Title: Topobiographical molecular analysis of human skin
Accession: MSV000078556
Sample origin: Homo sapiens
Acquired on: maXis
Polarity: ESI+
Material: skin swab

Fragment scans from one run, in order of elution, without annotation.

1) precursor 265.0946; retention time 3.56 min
peak_mz, I
97.0965, 123
101.0561, 90
102.0519, 74
115.0503, 168
117.0683, 132
121.0375, 77
127.0506, 90
128.0600, 77
143.0493, 77
145.0624, 187
156.0546, 116
173.0575, 384
174.0685, 90
175.0385, 81
187.0724, 103
190.0604, 203
191.0630, 103
198.1356, 100
203.0671, 219
204.0673, 97
205.0846, 1000
206.0862, 126
206.1317, 84
215.0696, 81
217.0844, 532
218.0865, 132
235.0925, 110
235.1273, 90

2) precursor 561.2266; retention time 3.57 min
peak_mz, I
112.0505, 772
129.0997, 523
142.0728, 545
165.0887, 500
167.0641, 545
191.0032, 545
191.1076, 591
206.9947, 545
235.1670, 591
249.1503, 591
254.0186, 614
255.1415, 545
261.1067, 795
301.1100, 568
303.0347, 545
303.1109, 545
333.1122, 500
337.0987, 523
349.2011, 750
355.1086, 659
365.1361, 1000
391.1716, 500
460.7291, 568
481.0394, 523
495.0943, 545
519.0896, 681
519.2773, 523
544.2416, 568

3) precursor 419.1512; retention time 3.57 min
peak_mz, I
115.0522, 150
117.0692, 94
124.0511, 79
145.0618, 263
151.0415, 117
155.0555, 141
156.0568, 92
167.0686, 228
173.0580, 307
174.0614, 74
190.0613, 259
191.0658, 86
202.0597, 79
203.0695, 154
205.0843, 1000
207.0939, 94
217.0836, 741
235.0948, 263
247.0961, 120
265.1044, 322
266.1067, 85
291.1010, 79
330.1073, 224
351.1187, 142
371.1496, 138
383.1476, 188
384.1520, 76
401.1604, 127

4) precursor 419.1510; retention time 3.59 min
peak_mz, I
115.0534, 212
117.0688, 151
123.0414, 145
129.0671, 89
131.0860, 102
145.0626, 374
151.0396, 97
156.0580, 164
159.0800, 91
167.0691, 239
173.0583, 255
181.0456, 91
190.0608, 151
203.0678, 89
205.0837, 1000
206.0843, 172
208.0514, 81
217.0845, 465
218.0863, 164
235.0938, 344
236.0907, 148
245.0959, 83
265.1058, 148
281.0750, 94
330.1077, 242
383.1491, 223
401.1593, 215
402.1608, 83

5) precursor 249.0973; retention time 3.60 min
peak_mz, I
97.0964, 724
107.0503, 690
132.0519, 655
135.1195, 724
145.1062, 862
147.1170, 724
175.1095, 655
175.1437, 828
187.0860, 828
191.9413, 724
193.0805, 793
196.9871, 1000
202.0785, 793
203.1426, 828
204.0788, 793
208.0027, 828
209.1196, 862
218.0567, 828
231.0902, 759
231.1319, 655
237.0610, 724
237.1039, 759
247.2085, 828

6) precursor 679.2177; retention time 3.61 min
peak_mz, I
107.0832, 59
118.0724, 53
129.0647, 57
131.0827, 53
149.0609, 79
163.0714, 53
189.0901, 53
210.0291, 53
211.1630, 66
233.1499, 70
241.0777, 66
249.1402, 53
296.1934, 55
307.1811, 57
335.1833, 79
337.1034, 656
338.1064, 160
357.7097, 57
365.1332, 1000
366.1357, 354
367.1422, 79
382.2070, 59
384.2036, 70
410.0763, 59
424.4483, 63
528.1930, 55
633.3691, 57
661.7295, 55

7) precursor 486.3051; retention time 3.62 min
peak_mz, I
103.0725, 1000
105.0297, 455
117.0937, 400
123.0759, 400
129.0905, 455
133.0843, 400
147.1004, 709
173.1165, 691
191.1246, 564
210.0840, 491
227.1750, 509
235.1579, 491
239.0919, 455
243.1330, 436
249.0996, 418
254.1686, 582
264.1111, 400
265.1104, 436
277.1701, 418
277.2032, 509
323.2001, 400
362.1266, 400
376.1216, 527
428.1015, 455
449.2539, 418
451.2747, 509
469.3054, 564
470.3011, 418

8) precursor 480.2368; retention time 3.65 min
peak_mz, I
97.0279, 79
107.0487, 454
108.0530, 178
112.0842, 86
115.0524, 86
121.1010, 72
132.0588, 76
147.0796, 112
159.1177, 82
167.0616, 89
189.1258, 105
195.1137, 76
217.1447, 76
229.0788, 79
241.1591, 92
271.0935, 86
277.1303, 72
283.1668, 1000
284.1698, 290
307.1797, 112
351.1895, 76
375.1620, 72
379.1737, 72
381.1196, 76
388.1380, 89
421.1127, 79
423.8834, 99
461.1988, 79

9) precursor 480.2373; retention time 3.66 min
peak_mz, I
97.0260, 85
107.0468, 143
108.0513, 75
111.0782, 71
125.0911, 71
147.0760, 126
162.1414, 75
193.1027, 85
207.0462, 92
217.1388, 78
227.1120, 78
231.1205, 71
243.1546, 88
260.1197, 78
281.0428, 71
283.1679, 1000
284.1737, 221
291.1680, 78
307.1464, 85
319.1748, 78
329.1364, 71
355.2098, 71
365.1254, 75
374.2076, 78
381.1041, 82
397.2387, 78
405.1593, 85
423.1968, 92

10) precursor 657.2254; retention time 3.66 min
peak_mz, I
121.1010, 106
123.0780, 69
131.0827, 108
163.0729, 106
181.0476, 1000
182.0504, 100
184.0690, 75
185.0954, 117
250.1644, 75
279.1761, 75
283.0796, 89
297.1447, 100
315.1279, 72
315.1590, 164
321.1188, 69
321.1613, 69
339.1577, 75
343.1006, 106
344.1019, 92
365.1353, 86
368.1289, 78
422.2599, 86
451.2534, 72
459.7780, 75
464.1709, 72
467.2858, 97
524.1707, 78
620.0259, 81

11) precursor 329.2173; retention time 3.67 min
peak_mz, I
105.0321, 446
113.0925, 83
119.0835, 76
124.0859, 67
135.0710, 67
137.0980, 83
143.1066, 86
145.1007, 76
149.0583, 1000
150.0639, 70
151.1081, 67
178.0950, 73
187.0752, 73
189.1257, 118
195.1025, 70
209.1156, 73
211.0388, 83
211.1678, 115
275.1612, 76
277.0542, 70
279.1695, 80
279.1925, 92
285.2682, 166
286.2822, 102
293.2122, 86
295.1899, 99
307.2056, 70
327.0728, 70

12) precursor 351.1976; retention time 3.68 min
peak_mz, I
99.0397, 333
105.0337, 381
105.0623, 317
115.0801, 397
116.0676, 381
193.0860, 333
203.1426, 333
209.1167, 397
212.8245, 333
224.0780, 650
241.1514, 254
244.1290, 317
249.1088, 460
255.2081, 317
273.1761, 301
286.0739, 317
287.0741, 301
291.1917, 317
297.1796, 333
305.3232, 301
314.2038, 571
331.3220, 317
333.2017, 794
349.1609, 365
349.1996, 1000

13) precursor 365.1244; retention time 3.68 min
peak_mz, I
115.0780, 165
143.1079, 190
144.0942, 165
149.0549, 198
159.1176, 190
161.1328, 223
163.0778, 207
171.0995, 174
177.0564, 174
180.0051, 182
195.0970, 1000
196.1099, 165
197.1098, 174
201.0934, 198
209.0966, 190
223.1089, 190
228.0537, 190
229.0726, 190
250.0794, 207
276.0820, 174
277.1037, 190
305.1287, 190
322.0761, 182
336.2328, 231
345.2237, 438
347.2256, 190
363.1708, 256
363.2040, 273

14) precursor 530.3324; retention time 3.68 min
peak_mz, I
103.0747, 553
129.0941, 574
139.0369, 511
145.0576, 447
147.1018, 1000
173.1157, 723
201.9881, 489
208.1117, 489
216.0708, 468
217.0831, 702
233.0710, 489
234.0858, 489
235.1486, 511
245.1365, 511
262.1211, 468
265.1652, 468
279.1760, 766
281.1761, 511
299.1271, 532
302.0975, 489
337.1092, 809
341.1063, 468
356.2071, 468
367.1682, 468
415.2377, 489
469.2604, 468
511.7593, 511
513.3262, 659

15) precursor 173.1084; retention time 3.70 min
peak_mz, I
95.0847, 230
96.0862, 196
99.0396, 74
101.0574, 105
107.0851, 95
109.0092, 88
109.0988, 105
111.0446, 88
113.0586, 84
116.0547, 71
117.0657, 68
118.0810, 81
119.0839, 220
122.0721, 74
127.1071, 81
137.0952, 307
138.0972, 44
147.0301, 64
150.0176, 68
155.1046, 1000
156.1084, 199
164.0557, 91
171.1130, 81

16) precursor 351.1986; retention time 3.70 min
peak_mz, I
95.0600, 173
122.0721, 212
125.1000, 236
137.0956, 220
160.0846, 197
161.0924, 165
181.0816, 205
187.1458, 157
189.0955, 189
195.0967, 181
204.0503, 220
209.1167, 315
221.0940, 205
240.1165, 189
241.1559, 189
251.0770, 173
251.1274, 181
256.0600, 173
263.0987, 173
275.0885, 197
307.0905, 165
311.1732, 173
317.2170, 173
320.0952, 189
332.2128, 165
349.1628, 370
349.1970, 1000
349.2397, 189

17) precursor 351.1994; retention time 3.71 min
peak_mz, I
109.0632, 143
119.0834, 130
147.1070, 130
153.0906, 136
163.0768, 136
166.0941, 156
195.1191, 162
207.1319, 130
211.1343, 149
217.1094, 136
224.0452, 149
233.1802, 188
235.1303, 169
237.0732, 188
238.1121, 169
246.1054, 143
254.1167, 201
257.0822, 162
261.1370, 130
267.1713, 143
281.0727, 175
283.0928, 156
293.1325, 175
310.1710, 188
315.1906, 162
330.2119, 143
333.2066, 240
349.1973, 1000

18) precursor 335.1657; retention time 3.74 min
peak_mz, I
105.0320, 402
106.0304, 102
109.0591, 260
122.0721, 181
141.0887, 157
148.0807, 165
149.0593, 393
150.0615, 1000
151.0934, 315
151.1472, 165
155.0437, 181
158.9647, 181
231.9765, 181
271.0934, 150
273.1005, 150
275.0951, 150
279.0598, 150
281.2327, 165
299.2017, 150
303.6753, 173
315.1066, 157
326.7276, 181
333.1715, 236
333.2090, 134

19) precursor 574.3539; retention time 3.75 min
peak_mz, I
100.0235, 140
103.0754, 320
111.0803, 135
147.0983, 376
155.1057, 140
157.0854, 135
168.1375, 152
171.1152, 140
179.1287, 140
206.1290, 146
212.1089, 157
233.0789, 236
258.9155, 146
261.1056, 556
285.1407, 157
286.0545, 157
289.1632, 135
315.1916, 157
337.1008, 635
338.1070, 270
338.2007, 140
343.2064, 185
365.1355, 1000
366.1304, 208
377.2135, 146
461.7755, 157
557.3362, 135
562.8912, 152

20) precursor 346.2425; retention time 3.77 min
peak_mz, I
93.0694, 146
105.0324, 309
106.0345, 183
123.0781, 122
126.0961, 102
127.0737, 85
137.0585, 159
155.1056, 136
163.0739, 434
163.1151, 88
164.0758, 271
165.0745, 119
169.1238, 105
173.0956, 92
178.0952, 85
193.1566, 247
206.1461, 95
211.1690, 532
229.0909, 105
233.1850, 105
249.0494, 105
251.1686, 98
253.1756, 88
275.2011, 254
293.2098, 732
294.2201, 115
311.2220, 1000
312.2214, 336

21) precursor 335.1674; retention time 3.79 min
peak_mz, I
105.0323, 533
106.0351, 587
125.0956, 400
149.0586, 814
150.0605, 1000
151.0739, 333
167.0642, 253
179.1766, 267
193.1202, 293
195.1053, 253
197.0792, 333
199.0462, 267
200.0657, 307
205.1254, 267
211.0533, 307
212.1349, 267
216.0475, 333
253.9901, 267
259.7126, 280
275.1678, 253
277.1403, 267
299.0919, 320
309.1217, 293
318.1811, 293
319.1784, 280
333.0506, 320
333.1591, 280
333.1910, 573

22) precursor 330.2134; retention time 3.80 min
peak_mz, I
97.0612, 49
105.0318, 260
105.0684, 37
123.1200, 41
125.0578, 47
136.0757, 47
149.0586, 1000
150.0611, 140
151.0080, 49
160.9890, 39
161.1253, 45
171.0788, 43
177.0592, 45
179.0994, 39
185.1225, 47
196.1064, 43
199.1444, 39
204.0987, 57
209.1157, 211
258.1930, 41
267.1504, 39
277.1798, 95
278.0976, 45
295.1887, 318
295.2294, 39
296.1936, 95
313.1511, 51
315.0891, 69

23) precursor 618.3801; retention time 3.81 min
peak_mz, I
103.0757, 532
137.0957, 638
153.0524, 532
163.0732, 809
188.0691, 532
191.1279, 1000
209.1197, 617
261.1083, 553
294.1714, 596
297.1661, 532
309.1672, 553
317.1925, 617
319.2033, 660
323.1797, 830
329.2086, 553
340.9522, 723
358.2177, 660
360.1506, 511
367.1912, 532
391.1757, 532
409.7223, 532
462.1301, 511
493.3089, 617
516.2685, 553
545.3694, 553
588.3276, 532
592.3757, 638
606.3055, 574

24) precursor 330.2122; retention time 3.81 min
peak_mz, I
105.0323, 323
105.0705, 57
106.0305, 60
122.0656, 65
135.1103, 57
136.0780, 73
149.0584, 1000
150.0602, 62
155.1032, 60
157.0654, 62
163.0871, 62
169.1237, 73
181.0550, 57
183.1019, 55
184.0690, 62
187.0915, 55
199.1500, 65
209.1105, 109
210.1197, 62
211.0677, 65
225.1001, 55
241.0357, 57
277.1866, 65
294.2191, 57
295.1910, 203
296.1897, 96
307.0628, 57
311.1384, 57

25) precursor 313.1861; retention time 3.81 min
peak_mz, I
105.0325, 500
106.0346, 65
109.1007, 80
121.0594, 86
122.0743, 62
123.0759, 68
125.0939, 65
135.1198, 71
149.0579, 1000
151.1093, 62
159.1102, 107
160.9916, 68
169.1240, 65
177.0877, 152
181.0818, 68
193.1564, 113
207.1320, 71
209.1162, 116
211.0735, 122
214.1115, 74
218.1596, 71
244.1788, 68
260.0684, 74
262.1309, 77
275.2030, 199
277.1850, 74
293.0506, 71
295.1918, 116

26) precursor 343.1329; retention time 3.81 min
peak_mz, I
91.0530, 51
105.0323, 479
106.0387, 79
125.0950, 88
137.0875, 48
138.0682, 51
141.0935, 46
163.0742, 1000
164.0765, 101
165.0822, 46
166.1250, 55
168.0782, 51
173.0923, 48
203.0763, 46
209.1111, 53
224.9868, 48
248.1340, 48
252.0863, 51
261.0247, 51
267.0529, 53
275.2008, 48
282.1238, 59
293.2090, 193
307.1186, 48
311.2188, 114
341.1834, 48
341.2671, 73
343.1284, 64

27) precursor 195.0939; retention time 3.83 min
peak_mz, I
105.0329, 1000
106.0359, 156
111.0761, 24
113.9589, 23
120.0888, 33
123.0429, 305
124.0452, 51
135.1167, 49
147.1111, 25
153.0869, 23
154.0551, 30
161.0572, 24
161.0950, 21
175.1485, 43
177.0882, 84

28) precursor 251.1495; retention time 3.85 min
peak_mz, I
103.0545, 500
104.0560, 522
139.0018, 478
161.0092, 522
179.0010, 413
193.1939, 478
195.0804, 413
203.0722, 478
205.0571, 435
205.1510, 435
207.1333, 457
209.0593, 500
212.9523, 543
214.1173, 522
232.0736, 457
233.1502, 848
235.1793, 413
249.1121, 1000
249.1424, 848

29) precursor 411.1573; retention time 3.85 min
peak_mz, I
105.0288, 64
105.0766, 58
121.0966, 64
129.0489, 66
151.1082, 66
169.1186, 64
171.1022, 61
191.0362, 72
193.0794, 86
195.0994, 83
199.0182, 64
216.9046, 66
217.0808, 1000
218.0848, 208
218.1302, 69
222.1479, 66
223.0348, 61
225.0882, 66
225.1091, 72
227.1284, 61
235.0939, 83
246.1400, 66
303.1283, 64
348.1039, 72
359.1063, 66
359.1816, 61
377.2367, 94
411.1617, 155

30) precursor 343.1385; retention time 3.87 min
peak_mz, I
105.0321, 285
107.0833, 39
117.0636, 37
119.0828, 39
133.0660, 39
137.0445, 37
139.0534, 39
141.0880, 67
144.0561, 37
163.0737, 1000
164.0759, 112
171.0658, 42
187.1051, 39
192.0268, 37
203.1087, 42
211.1313, 46
219.0827, 39
225.0524, 44
234.0373, 39
240.2369, 39
250.1110, 46
271.1983, 48
279.1264, 48
303.1698, 50
312.8768, 39
323.0797, 41
324.1097, 39
326.2405, 65

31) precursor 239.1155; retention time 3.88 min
peak_mz, I
95.0814, 26
105.0315, 481
106.0354, 100
109.1069, 30
111.0782, 22
143.0699, 23
143.1055, 23
147.0784, 23
147.1194, 24
152.1461, 23
155.1007, 23
157.1028, 26
163.0738, 1000
164.0779, 135
165.0198, 29
165.0753, 22
178.1295, 24
179.1073, 24
181.1004, 26
181.9898, 26
184.0905, 24
213.9194, 22
218.0950, 28
220.1190, 24
222.1597, 23
223.0822, 35
237.1067, 24
237.1835, 23

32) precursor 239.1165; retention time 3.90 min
peak_mz, I
101.0542, 24
105.0320, 500
106.0343, 80
107.0844, 24
115.0588, 27
123.0460, 49
133.1027, 32
139.1074, 24
142.9653, 28
163.0738, 1000
163.1125, 24
164.0756, 150
164.1577, 24
165.0746, 32
179.1054, 24
181.0818, 34
184.1122, 30
205.1169, 26
215.0490, 32
219.1504, 27
232.1160, 24

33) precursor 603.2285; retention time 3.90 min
peak_mz, I
107.0504, 55
110.0726, 55
163.0719, 73
163.1125, 47
167.0668, 71
171.0997, 55
175.0228, 45
180.1413, 53
185.0900, 79
187.0725, 45
189.0902, 45
215.0551, 51
259.1459, 51
261.1088, 237
267.1602, 47
286.2092, 51
317.1710, 51
365.1342, 1000
366.1402, 258
378.8796, 57
387.1399, 71
400.1884, 61
426.2281, 59
436.3810, 47
473.0281, 53
483.1918, 49
510.7077, 57
525.2138, 49

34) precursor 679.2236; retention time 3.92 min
peak_mz, I
119.0835, 102
123.0383, 60
132.0885, 52
143.0714, 54
159.1152, 52
192.0763, 54
197.1015, 94
211.1081, 58
225.0622, 60
238.1359, 52
277.1302, 52
281.1440, 77
302.1839, 60
335.1831, 60
335.2129, 94
337.1023, 574
338.1064, 166
339.1082, 67
365.1338, 1000
366.1361, 291
367.2086, 108
384.2270, 56
451.9294, 54
502.2377, 54
503.2987, 54
544.8307, 56
551.6552, 60
677.3892, 81

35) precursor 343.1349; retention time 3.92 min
peak_mz, I
105.0322, 503
107.0401, 41
128.0503, 45
135.0779, 56
147.0798, 39
151.0812, 45
155.0660, 39
156.1423, 47
157.0853, 39
162.0983, 38
163.0737, 1000
164.0782, 176
173.1105, 38
205.1168, 45
230.0728, 38
250.0920, 50
259.1714, 39
260.0780, 39
261.1853, 39
263.1167, 41
265.2106, 47
273.1498, 54
289.2104, 63
300.1517, 39
307.1498, 39
323.1832, 39
327.2202, 39
341.2386, 39

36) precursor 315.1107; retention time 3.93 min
peak_mz, I
91.0519, 64
105.0323, 613
105.0704, 69
106.0362, 88
107.0401, 72
109.1027, 69
127.1094, 64
133.1003, 61
149.0589, 1000
150.0596, 181
155.1452, 64
159.1127, 64
162.0933, 56
177.0891, 288
178.0940, 107
194.0570, 67
197.0110, 59
199.0041, 61
212.1987, 811
212.2275, 56
213.2016, 221
214.2054, 91
247.0828, 56
253.1448, 67
281.1695, 123
292.0779, 61
297.2311, 59
313.2953, 59

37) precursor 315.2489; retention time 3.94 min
peak_mz, I
105.0312, 150
106.0392, 23
137.0561, 24
149.0579, 691
150.0596, 82
155.1080, 22
155.1402, 24
177.0890, 157
178.0499, 20
185.1304, 22
189.1256, 20
205.1936, 20
207.0976, 22
209.1176, 25
212.1991, 1000
213.2031, 122
223.1326, 25
228.1047, 26
258.0267, 26
258.1289, 30
259.1681, 39
261.1812, 26
261.2206, 20
267.2120, 23
277.2149, 25
293.1219, 20
298.2121, 20
313.1442, 32

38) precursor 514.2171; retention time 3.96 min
peak_mz, I
107.0482, 97
112.9677, 89
120.0421, 89
121.0615, 89
134.1045, 89
143.0167, 102
149.1252, 97
155.0706, 360
163.1098, 97
167.0795, 89
175.0252, 102
175.0463, 89
217.1021, 174
219.0714, 437
233.0800, 97
275.1215, 119
276.9779, 119
281.1073, 208
282.1167, 114
284.0369, 119
344.1975, 114
394.3076, 97
410.1245, 102
421.3164, 110
445.2549, 93
497.2094, 1000
498.2189, 127
500.2256, 93

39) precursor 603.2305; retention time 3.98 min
peak_mz, I
91.0557, 23
109.0612, 25
110.8520, 27
123.0780, 24
143.0661, 27
149.0549, 23
152.9810, 24
171.0761, 29
201.1187, 24
202.0672, 26
223.1178, 25
247.9742, 26
261.1084, 210
262.1124, 61
343.1509, 24
365.1331, 1000
366.1360, 225
367.1061, 25
367.1451, 34
388.0086, 26
405.2552, 24
408.2505, 28
410.2212, 30
413.1701, 26
465.1093, 32
482.1999, 30
512.3217, 24
551.3096, 30

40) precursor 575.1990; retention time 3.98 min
peak_mz, I
105.0317, 66
109.0985, 39
140.0774, 42
157.0952, 42
161.1429, 39
183.0991, 41
214.0648, 39
223.1297, 41
261.1064, 543
262.1130, 169
263.1005, 46
292.1356, 44
293.0492, 41
311.0401, 66
335.1815, 41
337.1028, 1000
337.1978, 61
338.1058, 276
339.0441, 59
339.1157, 54
341.2091, 39
358.0809, 85
366.6617, 41
372.0568, 46
423.1590, 64
437.2117, 41
454.2314, 41
458.1593, 41

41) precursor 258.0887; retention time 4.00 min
peak_mz, I
105.0324, 366
106.0352, 55
163.0738, 1000
164.0764, 208
197.0097, 23
239.1267, 314
240.1301, 87

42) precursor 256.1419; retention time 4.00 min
peak_mz, I
105.0322, 181
163.0741, 1000
164.0776, 110
239.1261, 28

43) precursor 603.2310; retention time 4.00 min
peak_mz, I
119.0835, 23
169.0824, 23
170.9931, 23
173.0965, 21
211.0591, 21
223.1268, 24
261.1086, 202
303.1006, 22
311.6753, 21
362.1153, 28
365.0799, 23
365.1335, 1000
366.1373, 157
367.1403, 55
367.2086, 23
411.2328, 21
417.1606, 22
433.1833, 30
463.4988, 24
527.3347, 23
601.2477, 29

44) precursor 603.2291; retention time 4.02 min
peak_mz, I
107.0442, 72
120.0835, 66
179.0834, 66
192.0956, 66
211.1514, 75
219.0826, 78
219.1061, 72
219.1385, 84
224.1376, 66
237.1100, 66
261.1065, 207
262.1160, 78
294.1781, 72
321.1669, 72
332.1151, 66
337.0959, 69
345.2349, 69
348.7049, 69
365.1335, 1000
366.1337, 171
367.1391, 108
390.1341, 102
391.7296, 69
468.2747, 87
505.8978, 81
543.5413, 87
567.3098, 84
601.2460, 719

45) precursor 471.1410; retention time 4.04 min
peak_mz, I
97.0611, 214
99.0436, 233
105.0683, 243
108.0544, 204
135.0801, 184
153.0006, 194
183.1394, 223
234.0796, 204
239.0809, 243
245.1644, 204
261.1051, 1000
261.2044, 194
262.1125, 369
275.1577, 437
277.1863, 194
280.2133, 204
281.1893, 194
311.2223, 194
321.2344, 194
335.1872, 223
361.0601, 233
369.1440, 214
425.3333, 204
433.2381, 243
451.2573, 204
454.1379, 214
457.2446, 194
468.2831, 214

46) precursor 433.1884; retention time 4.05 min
peak_mz, I
111.0424, 175
113.0584, 85
127.0737, 81
155.0690, 1000
156.0728, 75
173.0792, 190
217.1058, 302
261.1291, 81
345.1508, 85
389.1793, 568
390.1823, 132

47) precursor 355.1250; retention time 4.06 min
peak_mz, I
98.9704, 42
109.0342, 54
123.0096, 40
133.1003, 54
151.0747, 42
155.0680, 109
156.0727, 73
157.1027, 40
160.9865, 52
163.0321, 40
167.1052, 88
175.1305, 44
180.0759, 44
198.1216, 40
214.0788, 42
234.1163, 46
236.0793, 1000
237.0827, 77
255.0526, 46
258.0993, 79
267.1535, 52
273.0665, 102
281.0694, 42
291.0692, 113
303.1954, 61
309.1740, 42
318.1455, 48
323.1903, 42

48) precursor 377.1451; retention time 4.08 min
peak_mz, I
105.0303, 127
123.0362, 61
145.0673, 72
146.0748, 83
147.0798, 58
149.0614, 58
155.1082, 66
160.9589, 61
160.9857, 94
183.9801, 61
191.0556, 61
197.0821, 61
220.1228, 63
223.0890, 72
232.1767, 63
243.1052, 72
251.1025, 72
258.0989, 1000
259.1013, 190
287.1317, 66
295.0833, 110
299.0955, 69
299.1849, 69
359.2588, 77
360.2187, 61
360.2715, 88
361.0833, 61
375.2144, 85

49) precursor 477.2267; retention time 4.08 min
peak_mz, I
105.0326, 351
106.0387, 65
110.0706, 65
117.0898, 214
135.1150, 78
143.1056, 68
163.0738, 1000
164.0801, 211
193.0448, 75
213.0917, 84
227.1240, 68
239.1270, 653
240.1290, 279
243.0680, 78
245.0371, 71
258.0909, 101
261.1066, 153
293.2039, 71
307.0595, 78
341.0846, 78
348.1412, 78
350.2068, 78
404.2197, 94
404.3116, 71
445.2370, 104
461.2524, 71
474.2571, 81
475.2274, 71

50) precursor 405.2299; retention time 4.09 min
peak_mz, I
105.0705, 43
125.0960, 132
131.0753, 43
149.0574, 46
163.0719, 96
171.0999, 265
189.1094, 217
190.1182, 55
191.0665, 44
197.1174, 57
217.1426, 645
218.1453, 121
227.1253, 159
228.1302, 47
229.1400, 61
231.1163, 55
245.1356, 695
246.1405, 101
293.1528, 47
297.1251, 43
314.2041, 41
369.2259, 178
370.2238, 77
371.2034, 52
387.2363, 1000
388.2390, 184
389.2290, 52
403.2121, 41

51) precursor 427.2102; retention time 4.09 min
peak_mz, I
105.0664, 600
119.0488, 686
120.0902, 829
125.0979, 657
134.0356, 629
140.1105, 657
143.1023, 657
151.0715, 657
192.1508, 600
207.0967, 714
209.1600, 686
226.0856, 657
231.1689, 657
258.1100, 743
261.1107, 1000
265.0262, 657
273.1007, 686
278.0911, 857
284.9897, 657
289.0957, 743
292.1053, 743
311.1210, 743
349.2215, 772
355.2213, 686
367.2561, 686
384.1922, 657
391.2544, 629
395.2772, 971
